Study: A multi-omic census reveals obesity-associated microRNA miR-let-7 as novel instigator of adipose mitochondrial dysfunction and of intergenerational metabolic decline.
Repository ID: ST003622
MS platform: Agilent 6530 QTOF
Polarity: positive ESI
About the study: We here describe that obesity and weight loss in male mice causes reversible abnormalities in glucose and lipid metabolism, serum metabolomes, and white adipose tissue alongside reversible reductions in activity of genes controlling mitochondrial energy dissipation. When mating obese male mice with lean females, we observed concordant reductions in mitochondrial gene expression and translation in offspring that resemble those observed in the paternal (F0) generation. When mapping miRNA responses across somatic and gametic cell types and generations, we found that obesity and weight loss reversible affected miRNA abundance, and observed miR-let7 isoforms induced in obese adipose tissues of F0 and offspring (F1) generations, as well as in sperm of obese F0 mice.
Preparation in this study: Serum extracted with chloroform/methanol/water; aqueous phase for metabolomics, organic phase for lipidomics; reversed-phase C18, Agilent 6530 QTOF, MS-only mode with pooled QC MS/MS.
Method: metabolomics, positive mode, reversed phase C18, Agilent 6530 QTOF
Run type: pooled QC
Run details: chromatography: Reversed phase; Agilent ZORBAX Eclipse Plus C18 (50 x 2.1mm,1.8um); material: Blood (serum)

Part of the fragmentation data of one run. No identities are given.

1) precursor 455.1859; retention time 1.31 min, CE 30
# high [>40%]
85.0268 204.1216
# mid [10-40%]
84.0457 131.0422 140.9133 144.0089 145.0543 162.0219 162.0550 169.0404 186.0288 187.0515 198.9146 204.1582 205.1245 209.0357 211.0755 214.8771 230.9981 231.0407 280.0995 289.0137 361.0221
# low [<10%]
143.0331 144.8954 204.2005 210.9777 270.9734

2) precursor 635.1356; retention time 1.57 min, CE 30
# high [>40%]
148.0306 330.0029 362.0339 377.0512 506.1098 507.0880 508.0849 618.0865
# mid [10-40%]
147.0751 231.0482 278.0812 303.9559 347.9475 353.2994 363.0349 370.9890 390.0248 441.8495 448.2693 459.0345 461.1369 481.2094 508.1216 508.1571 511.5173 564.9041 566.0643 635.1337

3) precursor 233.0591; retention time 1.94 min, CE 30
# high [>40%]
55.9364 69.0697 72.9373 84.9600 86.0941 102.0178 134.8905
# mid [10-40%]
43.0168 44.0473 52.9422 64.0259 67.0647 70.0677 71.9615 98.0998 98.9673 103.9524 103.9772 105.0050 112.9822 116.0723 128.0990 129.0107 132.9627 147.0701 152.9376 170.0832 198.8882

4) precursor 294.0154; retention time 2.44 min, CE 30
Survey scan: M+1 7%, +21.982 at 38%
# high [>40%]
229.9641 231.9766 261.9904
# mid [10-40%]
94.0066 187.0017 199.9566 243.9767
# low [<10%]
60.0025 153.9861 157.9761 168.0023 168.9946 169.9457 169.9819 171.0039 187.9904 200.0333 201.0156 202.0067 213.9641 214.9561 230.0556 230.9598 246.0000 246.9870 262.1058 262.9933 276.9865

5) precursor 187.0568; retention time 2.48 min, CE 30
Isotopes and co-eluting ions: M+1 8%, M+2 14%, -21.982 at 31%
# high [>40%]
44.9910 56.9657 60.9418 60.9865 64.9339 70.9859 72.9364 101.0138 101.9612 102.9504 105.9583 114.0505 115.0480
# mid [10-40%]
41.0410 44.0464 55.9412 59.9298 62.9270 68.9956 71.0028 72.9622 85.0840 100.9263 100.9540 112.9475 122.9478 124.9900 149.9011

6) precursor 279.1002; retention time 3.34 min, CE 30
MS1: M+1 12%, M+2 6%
# high [>40%]
56.0511 84.0447
# mid [10-40%]
61.0107 87.0244 104.0526 133.0302
# low [<10%]
84.1185 85.0248 85.0472 102.0561 114.9494 126.9433 168.0694

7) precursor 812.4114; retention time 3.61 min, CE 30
# high [>40%]
337.1824 556.6497 735.2065
# mid [10-40%]
129.0961 155.1023 162.1223 166.1053 258.1405 298.1971 401.1534 412.8805 492.2336 531.4282 537.3154 555.3001 584.4720 603.1749 698.0862 733.8861 736.2380 743.8091 754.3608 758.3199 794.3755 795.4119 796.2861 796.3384 806.3551

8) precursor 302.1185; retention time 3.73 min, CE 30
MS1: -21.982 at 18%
# high [>40%]
59.0450 84.0811 84.9667 89.0574 302.1161
# mid [10-40%]
45.0454 55.0180 70.0624 72.0803 74.0305 74.0611 81.0700 89.0338 96.0402 109.0772 110.0683 117.0699 129.0427 139.0592 140.0827 142.1213 168.0766 170.0114 185.0063 190.1187 192.9541 225.9309 229.8469

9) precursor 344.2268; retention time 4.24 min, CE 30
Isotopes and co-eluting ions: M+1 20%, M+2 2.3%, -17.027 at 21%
# high [>40%]
45.0342 89.0592
# low [<10%]
46.0392 133.0834 261.1266

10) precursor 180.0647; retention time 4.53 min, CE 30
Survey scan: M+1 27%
# high [>40%]
56.9429
# mid [10-40%]
77.0387 97.9669
# low [<10%]
54.9467 55.9419 57.0069 95.9734 96.9372 100.9305 120.9523

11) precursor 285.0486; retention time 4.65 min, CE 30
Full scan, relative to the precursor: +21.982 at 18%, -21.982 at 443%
# high [>40%]
45.0334 67.0547 72.0819 73.0406 84.9554 91.0515 92.0517 93.0690 119.0441 121.0699 133.0060 137.0951 149.0150 175.1129 176.1004 176.1411 184.0708 209.1712 214.9881
# mid [10-40%]
88.9809 92.0809 127.0729 135.0632 149.0814 173.0074 187.0730 190.0346 245.0472

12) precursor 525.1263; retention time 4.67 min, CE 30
# high [>40%]
86.0925 140.0654 147.0704 161.0987 201.1150 213.0724 256.1299 270.2893 277.8172 295.1114 347.1585 365.0095 379.1595 395.9795 428.2699 432.8132
# mid [10-40%]
102.0532 112.0829 120.0736 147.1098 188.0595 212.1528 280.1639 295.1681 310.1962 353.1536 448.8357 457.2158

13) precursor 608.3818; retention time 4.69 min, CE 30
# high [>40%]
45.0336 89.0624 90.0579 131.0313 168.0721 173.1365 254.0384 262.1180 278.1420 282.1099 322.1481 336.0084 367.1546 388.1402 399.1436 400.0312 420.8193 429.1007 441.4034 446.1671 472.2192 496.2491 525.2578 529.2596 565.2818 567.2864 589.3027 591.2031

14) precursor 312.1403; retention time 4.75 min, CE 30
# high [>40%]
43.0565 45.0340 84.9580 89.0565 93.0757 116.0733 126.0463 133.0932 145.0160 156.8877 169.9641 183.0487 227.8895 249.7964 255.1897 266.1672
# mid [10-40%]
40.9652 44.0471 69.0772 90.1193 111.8970 125.0563 131.9195 154.9721 227.9205 251.0359 253.1569 258.9145

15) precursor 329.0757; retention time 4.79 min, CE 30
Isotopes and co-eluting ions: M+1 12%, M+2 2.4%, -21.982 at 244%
# high [>40%]
249.1101
# mid [10-40%]
93.0691 121.0662 250.1125
# low [<10%]
77.0402 91.0503 103.0525 120.9654 146.9789 147.9910 249.2346

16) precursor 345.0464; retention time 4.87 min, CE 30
# high [>40%]
76.0423 85.0629 116.0672 116.0903 121.0252 136.0770 177.0122 204.1028
# mid [10-40%]
69.0676 69.0888 84.9290 95.0582 109.0992 121.0727 128.0344 136.1018 165.8677 215.9375 218.1114 259.2821 264.2097 266.7426 303.1822 320.1861 322.9691 324.0562 325.0595 332.3554

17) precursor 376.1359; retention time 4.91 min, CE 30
# high [>40%]
119.0271 119.1397 137.8682 141.9780 158.0402 158.1017 160.0614 168.9744 175.9524 177.9378 184.9774 187.0503 194.8136 201.0994 240.9255 250.8400 277.3484 277.8264 294.1433 313.7097 314.7776 318.7592 324.4035 327.2230 352.6704 355.7000 362.8989
# mid [10-40%]
122.0646

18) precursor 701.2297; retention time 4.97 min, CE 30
# high [>40%]
86.0975 86.1175 124.9894 145.9827 171.0661 171.0873 183.9136 200.0983 200.1285 207.0894 219.0839 226.8785 233.1592 276.9485 307.1533 309.2187 311.2359 361.1102 459.1442 496.1425 522.8806 547.6480 548.7942 571.2835 655.7378 665.6302 685.3490 690.2433

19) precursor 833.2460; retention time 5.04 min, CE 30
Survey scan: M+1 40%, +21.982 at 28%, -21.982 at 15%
# high [>40%]
417.1259 439.1120
# mid [10-40%]
337.1607 418.1381 483.1295 483.1812
# low [<10%]
86.1060 136.0733 136.0962 209.1207 225.1190 238.0214 349.3671 417.2870 419.1222 439.3149 440.1120 441.1120 441.1548 484.1427 540.2621 575.3478 576.1689 576.2197 716.0966 719.3948 804.2016 812.4117

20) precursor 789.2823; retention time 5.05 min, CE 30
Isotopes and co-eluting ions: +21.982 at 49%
# high [>40%]
483.1276
# mid [10-40%]
70.0637 84.0429 86.0999 120.0822 136.0734 165.0861 247.1420 395.1357 483.2754
# low [<10%]
103.0665 165.1282 247.1859 285.1486 359.1463 396.1450 397.1329 413.1134 427.2461 435.1318 436.9336 439.1137 484.1224 632.3615 706.8629 714.1497 735.4227 786.1671

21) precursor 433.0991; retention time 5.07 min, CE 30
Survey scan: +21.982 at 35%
# high [>40%]
45.0323 88.0911 114.0655 114.0861 140.9912 144.0605 144.1074 156.0738 162.1279 163.1079 189.0348 203.1190 207.0291 208.9791 216.9339 249.1312 262.1026 265.0542 279.0573 284.0569 299.0370 313.0415 319.8063 327.1358 354.9104 372.8774 388.6589 389.7339

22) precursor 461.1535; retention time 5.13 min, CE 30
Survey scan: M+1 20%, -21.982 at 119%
# high [>40%]
381.1868
# mid [10-40%]
319.1522 382.1921 461.1589
# low [<10%]
320.1510 363.1830 383.1948 443.1351

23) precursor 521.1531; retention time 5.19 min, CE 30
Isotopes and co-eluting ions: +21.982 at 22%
# high [>40%]
104.1100 441.1995
# mid [10-40%]
54.0729 59.0454 81.0712 106.0822 121.0727 121.1031 132.9973 165.0941 171.1322 184.0766 247.0882 255.0054 264.1067 360.1834 379.1407 381.1468 414.1513 441.2895 442.1825 442.2578 442.3244 443.1810 450.4931 480.2633 483.9291 504.1411

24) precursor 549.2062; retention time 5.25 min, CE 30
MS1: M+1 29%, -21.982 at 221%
# high [>40%]
469.2394 549.2041
# mid [10-40%]
407.2040 470.2434 531.1893
# low [<10%]
121.0678 408.2079 443.1450 451.2390 469.4077 470.3459 471.2430 532.1948 533.1964

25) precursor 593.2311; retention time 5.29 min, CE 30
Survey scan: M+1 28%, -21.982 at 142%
# high [>40%]
513.2651 593.2309
# mid [10-40%]
451.2279 514.2682 575.2244 576.2227
# low [<10%]
367.1117 452.2345 487.1645 495.2455 515.2794 577.2285

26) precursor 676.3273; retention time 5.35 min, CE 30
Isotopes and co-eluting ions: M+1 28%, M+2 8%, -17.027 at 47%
# high [>40%]
121.0634 124.9986 165.0906 169.0259
# mid [10-40%]
45.0347 89.0595 122.0680 133.0853 147.0777 209.1175 213.0509 257.0793 301.1067 659.3055 660.3032
# low [<10%]
77.0337 87.0427 91.0532 93.0681 163.0720 166.0950 175.0965 210.1192 302.1003 345.1270 363.1383 389.1577 661.2996

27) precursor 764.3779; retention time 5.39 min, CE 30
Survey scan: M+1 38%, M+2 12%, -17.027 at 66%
# high [>40%]
121.0639 165.0878 747.3597
# mid [10-40%]
45.0338 87.0424 93.0728 117.0873 125.0059 133.0817 147.0838 169.0287 209.1153 213.0507 257.0709 301.1065 345.1419 407.1812 521.2205 557.7180 747.4489 748.3604 749.3656
# low [<10%]
113.0546 121.1154 165.1697 169.0618 522.2108 539.2500

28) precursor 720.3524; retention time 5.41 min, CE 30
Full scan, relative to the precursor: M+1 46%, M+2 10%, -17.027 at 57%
# high [>40%]
89.0578 121.0618 124.9969 165.0876 169.0253 703.3243 704.3270
# mid [10-40%]
45.0350 45.0525 73.0258 77.0423 121.1026 122.0666 133.0817 134.0923 147.0762 149.0980 209.1152 213.0525 257.0779 280.1317 301.0991 386.9805 433.1720 478.2125 669.3678 705.3427 705.4119

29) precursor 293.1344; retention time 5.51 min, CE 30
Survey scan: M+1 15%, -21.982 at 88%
# high [>40%]
55.0508 91.0510 93.0727 112.0604 269.8585 293.1358
# mid [10-40%]
43.0159 57.0307 59.0475 84.9604 90.9003 119.0825 121.0641 121.1033 123.1140 139.0718 150.0269 157.0566 159.0718 173.0542 177.1377 193.0101 194.9527 202.0488 202.9911 208.9065 219.0689 253.0334

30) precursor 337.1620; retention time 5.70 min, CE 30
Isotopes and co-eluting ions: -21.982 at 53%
# high [>40%]
337.1635
# mid [10-40%]
43.0207 43.0583 55.0514 56.0496 57.0345 59.0464 68.0258 69.0640 75.0249 85.1086 89.0560 91.0526 97.0120 97.0766 109.0598 111.0368 140.9708 143.0036 155.0083 189.1103 202.1176 205.0778 219.1233 220.1981 221.0715 239.0658 240.1116

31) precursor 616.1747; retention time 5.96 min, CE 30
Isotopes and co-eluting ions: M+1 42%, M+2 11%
# high [>40%]
616.1789
# mid [10-40%]
59.0512 498.1497 557.1564 558.1704
# low [<10%]
125.0058 131.0646 142.9562 165.0935 167.0128 239.1285 242.9844 269.1119 292.0456 292.0731 295.0586 299.1224 322.9999 353.1389 356.8369 408.0895 418.0017 427.0395 484.1261 497.0880 527.3309 558.3409 559.1780

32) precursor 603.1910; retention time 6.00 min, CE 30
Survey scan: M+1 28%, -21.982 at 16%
# high [>40%]
603.1933
# mid [10-40%]
121.0637
# low [<10%]
83.0820 93.0743 117.0831 122.0615 124.9379 124.9923 142.9442 156.9646 165.0903 169.0327 182.9752 184.9580 196.9905 198.9717 212.9887 213.0127 241.0212 249.1075 249.1479 293.1289 293.1720 351.0606 352.0623 393.0642 395.0775 509.1458

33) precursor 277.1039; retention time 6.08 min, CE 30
# high [>40%]
201.0465
# mid [10-40%]
175.0753 202.0512
# low [<10%]
77.0358 128.0605 173.0492 187.1057 201.1305 201.1667 201.2017

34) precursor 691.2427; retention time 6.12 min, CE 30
# high [>40%]
691.2390
# mid [10-40%]
45.0350 59.0477 121.0657 140.0678 184.0792 193.0632 239.2247 527.9321 549.1542
# low [<10%]
104.1076 131.0825 142.9513 165.0799 294.0895 334.0559 396.1446 413.1824 419.1622 431.2750 454.1536 485.5566 499.0970 518.9393 552.3893 567.1347 589.3026 600.0878

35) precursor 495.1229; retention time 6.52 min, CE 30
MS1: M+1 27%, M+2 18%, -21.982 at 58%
# high [>40%]
86.0990 89.0620 133.0871 184.0706
# mid [10-40%]
45.0322 57.0735 59.0547 69.0322 80.9514 81.0635 103.0404 104.1098 109.1074 124.9981 133.1299 134.0942 144.0750 166.0570 185.0758 214.1260 281.1335 311.1075 327.1420 331.1491 337.1323 361.0699 374.0500 435.1889

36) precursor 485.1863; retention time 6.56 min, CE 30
# high [>40%]
127.0748
# mid [10-40%]
69.0342
# low [<10%]
41.0395 81.0724 128.0760 359.1215 399.1507

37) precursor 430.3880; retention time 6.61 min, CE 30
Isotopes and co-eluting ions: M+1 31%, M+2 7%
# high [>40%]
57.0711 71.0865 85.1005 149.0242 311.2945
# mid [10-40%]
43.0562 312.2970
# low [<10%]
45.0328 59.0531 60.0545 73.0298 77.0356 87.0391 89.0658 90.9740 95.0826 95.1052 97.0635 121.0682 127.0740 149.1267 153.0531 195.1027 209.0819 212.1273 303.1908 312.3636 313.1537

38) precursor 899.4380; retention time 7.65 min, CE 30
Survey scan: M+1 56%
# high [>40%]
899.4406
# mid [10-40%]
359.1193 563.3060
# low [<10%]
41.0378 57.0290 59.0509 69.0364 115.0730 127.0770 145.0719 233.0544 271.1536 315.1288 360.1264 563.4957 563.5960 564.3119 564.4476 564.5792 565.3134 565.3966 809.4108 811.4187 813.4042 814.4186 855.4391 856.4688

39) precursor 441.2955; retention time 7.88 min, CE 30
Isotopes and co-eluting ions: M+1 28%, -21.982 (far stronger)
# high [>40%]
59.0515 90.9748 315.1527 441.3005
# mid [10-40%]
45.0346 71.0835 80.9482 85.0978 88.0703 89.0544 98.0754 101.0558 109.1027 123.0408 134.9898 141.1347 148.9073 171.0075 176.8682 186.0492 189.0118 193.1226 283.1358 311.2807 312.1872 315.2980 316.1681 345.1789

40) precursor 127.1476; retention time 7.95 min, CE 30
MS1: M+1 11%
# high [>40%]
41.0397 43.0550 57.9335
# mid [10-40%]
43.0283 53.0408 57.0345 57.0708 58.9457 59.9310 68.0220 68.0453 75.0173 84.0207 84.0818 86.0568
# low [<10%]
42.9851 44.0423 50.9311 57.9762 58.9652 82.0603 85.9391 91.9136 95.0228 95.9103 98.9749 103.0505 122.1517

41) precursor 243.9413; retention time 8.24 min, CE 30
# high [>40%]
40.9611 55.0651 90.9759 107.9575 109.8795 121.0892 144.0892 202.0985 216.7482 218.1270
# mid [10-40%]
53.0568 64.0914 72.9794 99.9235 107.0119 122.0504 152.9927 159.9090 174.8371 182.9408 183.1319 198.0336 211.8356 213.2408 227.1566 232.2950 234.1150 241.9424

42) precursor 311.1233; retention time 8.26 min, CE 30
# high [>40%]
90.9727 126.9745
# mid [10-40%]
41.0231 52.9226 74.0534 78.1029 81.0704 81.0867 90.9998 113.8648 118.8644 131.8333 162.0654 184.0309 185.9684 192.0009 194.0716 201.1681 220.0974 223.2305 239.9815 249.7735 251.2125 277.7463 278.7161 282.0278 294.1703 302.0242

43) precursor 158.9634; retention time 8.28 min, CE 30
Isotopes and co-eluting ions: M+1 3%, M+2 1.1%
# high [>40%]
55.0542 94.0411 121.0490 121.0718
# mid [10-40%]
41.0369 58.0667 65.0361 67.0276 79.0522 98.0651 98.0832 105.0574 121.1073 149.9502
# low [<10%]
43.0195 54.0307 64.9781 65.0676 77.0453 87.1002 88.0193 93.0674 94.0965 94.1190 100.0714 105.0832 128.0617 149.9999

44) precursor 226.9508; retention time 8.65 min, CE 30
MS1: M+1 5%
# high [>40%]
60.0818
# mid [10-40%]
43.0556 57.0709
# low [<10%]
41.0394 44.0487 45.0559 58.0624 71.0862 90.9786 100.9586

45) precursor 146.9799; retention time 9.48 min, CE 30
# high [>40%]
64.9279
# mid [10-40%]
65.0395
# low [<10%]
61.9324 62.9362 93.0336 105.9532

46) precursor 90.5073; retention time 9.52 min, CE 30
# high [>40%]
57.9354 59.9310
# mid [10-40%]
83.9381
# low [<10%]
41.0267 61.9285 85.9348

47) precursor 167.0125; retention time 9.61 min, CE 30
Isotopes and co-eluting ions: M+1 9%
# high [>40%]
84.9603
# mid [10-40%]
40.9707
# low [<10%]
82.0143 85.0357
